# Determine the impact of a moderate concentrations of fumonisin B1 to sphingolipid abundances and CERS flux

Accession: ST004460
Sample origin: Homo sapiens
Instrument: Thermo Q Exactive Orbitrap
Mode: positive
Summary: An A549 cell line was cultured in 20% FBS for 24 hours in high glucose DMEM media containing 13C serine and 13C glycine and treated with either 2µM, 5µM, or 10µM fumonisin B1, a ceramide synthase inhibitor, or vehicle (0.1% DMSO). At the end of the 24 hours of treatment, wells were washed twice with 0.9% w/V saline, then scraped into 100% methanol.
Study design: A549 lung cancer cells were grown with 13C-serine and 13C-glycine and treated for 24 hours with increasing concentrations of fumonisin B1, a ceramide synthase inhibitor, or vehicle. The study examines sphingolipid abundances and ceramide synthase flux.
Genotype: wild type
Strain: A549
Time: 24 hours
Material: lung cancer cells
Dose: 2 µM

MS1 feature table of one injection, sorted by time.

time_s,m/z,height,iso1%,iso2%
61,297.083,2.2e5,6,12
61,705.645,5.4e5,8,3
61,320.170,4.2e5,15,-
65,705.644,3.6e5,6,-
65,278.961,2.3e5,-,-
65,321.008,2.0e5,6,-
67,320.170,6.8e5,15,-
68,352.935,2.7e5,2,-
68,289.089,1.7e5,-,-
70,237.029,4.8e5,4,-
70,392.191,1.6e5,-,-
77,308.087,1.3e6,29,-
77,322.077,5.5e5,12,-
77,608.089,4.6e5,18,5
77,309.591,3.6e5,-,-
77,307.083,2.2e5,40,-
77,305.098,2.1e5,13,-
77,310.088,1.7e5,21,-
77,613.160,4.8e5,36,-
77,310.113,3.1e5,13,-
77,272.080,2.1e5,9,-
77,342.087,1.7e5,-,-
78,664.116,4.2e5,24,10
78,282.118,1.8e5,12,-
78,270.064,3.2e5,7,-
78,345.087,2.2e5,-,-
79,245.063,1.8e5,10,-
79,639.155,1.6e6,18,6
79,637.148,1.0e6,29,-
79,344.059,3.3e5,11,-
79,630.071,2.3e5,24,-
79,635.141,1.9e5,34,-
79,327.080,1.9e5,12,-
79,252.108,1.6e5,-,-
80,310.057,1.5e6,8,5
80,661.137,7.5e5,18,7
80,331.111,6.8e5,13,20
80,686.098,1.7e5,-,-
80,220.118,1.5e5,-,-
80,683.119,5.6e5,18,9
80,659.130,4.9e5,27,-
80,681.112,4.2e5,32,-
80,652.053,1.6e5,17,-
81,332.038,1.3e6,8,4
81,242.100,4.4e5,9,-
81,705.101,2.9e5,20,-
81,389.997,4.3e5,-,-
81,375.036,2.5e5,-,-
81,703.094,1.9e5,-,-
82,383.116,4.0e5,15,-
82,331.920,2.5e5,-,-
82,447.956,2.4e5,-,-
82,374.032,2.2e5,25,-
82,449.953,1.7e5,-,-
82,318.970,1.6e5,-,-
82,271.965,1.1e6,5,32
82,329.923,4.4e5,-,-
82,387.882,3.1e5,-,-
82,389.879,2.7e5,-,-
82,261.011,2.4e5,-,-
82,378.925,1.7e5,-,-
82,404.015,1.6e5,-,-
83,494.843,1.8e5,-,-
83,376.928,1.7e5,-,-
83,447.838,2.8e5,-,-
83,338.051,1.5e5,-,-
84,370.741,9.9e5,-,-
84,345.859,2.3e5,-,-
84,505.797,2.0e5,-,-
84,287.900,1.7e5,-,-
85,372.738,1.9e6,-,-
85,430.697,1.7e6,-,-
85,432.694,1.6e6,-,-
85,374.735,1.5e6,-,-
85,490.653,1.1e6,-,-
85,312.782,1.0e6,-,-
85,434.691,8.3e5,-,-
85,428.700,7.7e5,-,-
85,376.732,7.2e5,-,-
85,492.649,6.4e5,-,-
85,550.608,5.6e5,-,-
85,494.647,2.8e5,-,-
85,436.688,2.8e5,-,-
85,445.841,2.5e5,-,-
85,544.617,1.8e5,-,-
85,258.818,1.8e6,-,-
85,314.779,1.7e6,-,-
85,316.776,1.2e6,-,-
85,488.655,1.0e6,-,-
85,546.614,5.5e5,-,-
85,260.815,4.3e5,-,-
85,486.658,3.7e5,-,-
85,604.573,3.6e5,-,-
85,552.605,2.4e5,-,-
85,403.817,1.8e5,-,-
86,608.567,4.0e5,-,-
86,666.526,1.8e5,-,-
86,548.611,7.2e5,-,-
86,606.570,5.4e5,-,-
86,664.528,2.3e5,-,-
86,570.659,2.2e5,-,-
86,343.862,2.1e5,-,-
86,378.729,1.5e5,-,-
87,448.668,4.6e5,-,-
87,610.564,2.5e5,-,-
87,274.792,2.8e5,-,-
87,285.903,2.8e5,-,-
88,400.777,1.8e5,-,-
88,662.532,1.5e5,-,-
88,325.126,1.3e6,14,-
88,272.795,5.7e5,-,-
88,456.738,4.7e5,-,-
88,270.797,4.2e5,-,-
88,318.773,3.5e5,-,-
88,450.665,2.9e5,-,-
88,564.585,2.7e5,-,-
88,508.624,2.4e5,-,-
88,572.656,2.3e5,-,-
88,444.674,2.1e5,-,-
88,306.957,1.9e5,-,-
88,516.694,1.8e5,-,-
88,574.653,1.7e5,-,-
89,280.865,1.4e6,-,-
89,362.868,1.1e6,-,-
89,502.830,8.3e5,-,-
89,454.741,5.9e5,-,-
89,506.627,4.2e5,-,-
89,340.821,4.2e5,-,-
89,232.154,4.1e5,-,-
89,512.700,3.7e5,-,-
89,330.753,3.6e5,-,-
89,562.786,3.6e5,-,-
89,558.792,3.5e5,-,-
89,514.697,3.4e5,-,-
89,504.629,3.4e5,-,-
89,594.703,2.9e5,-,-
89,452.744,2.9e5,-,-
89,386.715,2.9e5,-,-
89,562.588,2.7e5,-,-
89,676.706,2.4e5,-,-
89,328.756,2.3e5,-,-
89,678.703,2.2e5,-,-
89,566.582,2.1e5,-,-
89,392.706,2.1e5,-,-
89,652.662,1.9e5,-,-
89,397.147,1.9e5,-,-
89,246.170,1.9e5,-,-
89,736.662,1.7e5,-,-
89,573.252,1.7e5,-,-
89,624.541,1.6e5,-,-
89,222.907,1.2e6,-,-
89,388.712,5.5e5,-,-
89,354.798,2.5e5,-,-
89,622.544,1.9e5,-,-
90,278.868,1.5e6,-,-
90,220.910,1.4e6,-,-
90,304.910,1.1e6,-,-
90,396.783,8.9e5,-,-
90,338.824,8.8e5,-,-
90,394.785,5.6e5,-,-
90,398.780,5.4e5,-,-
90,390.709,4.8e5,-,-
90,446.671,4.6e5,-,-
90,294.842,3.2e5,-,-
90,596.700,3.1e5,-,-
90,534.748,2.6e5,-,-
90,458.735,1.8e5,-,-
90,348.013,1.8e5,-,-
90,610.677,1.7e5,-,-
90,331.002,1.6e5,-,-
90,482.780,1.5e5,-,-
90,612.674,1.5e5,-,-
90,418.830,1.0e6,-,-
90,478.786,7.1e5,-,-
90,336.827,6.7e5,-,-
90,230.938,6.0e5,-,-
90,480.783,4.7e5,-,-
90,536.744,4.6e5,-,-
90,476.789,4.3e5,-,-
90,282.862,4.1e5,-,-
90,618.748,3.9e5,-,-
90,538.742,3.6e5,-,-
90,412.756,3.6e5,-,-
90,700.751,2.8e5,-,-
90,332.750,2.5e5,-,-
90,616.751,2.3e5,-,-
90,552.718,2.2e5,-,-
90,472.712,1.9e5,-,-
90,630.614,1.7e5,-,-
91,360.871,1.1e6,-,-
91,702.748,2.4e5,-,-
91,654.659,2.1e5,-,-
91,726.792,1.8e5,-,-
91,248.999,1.7e5,-,-
91,385.919,1.5e5,-,-
91,444.872,1.4e6,7,-
91,560.789,6.2e5,-,-
91,364.865,3.3e5,-,-
91,410.759,2.0e5,-,-
91,734.665,1.5e5,-,-
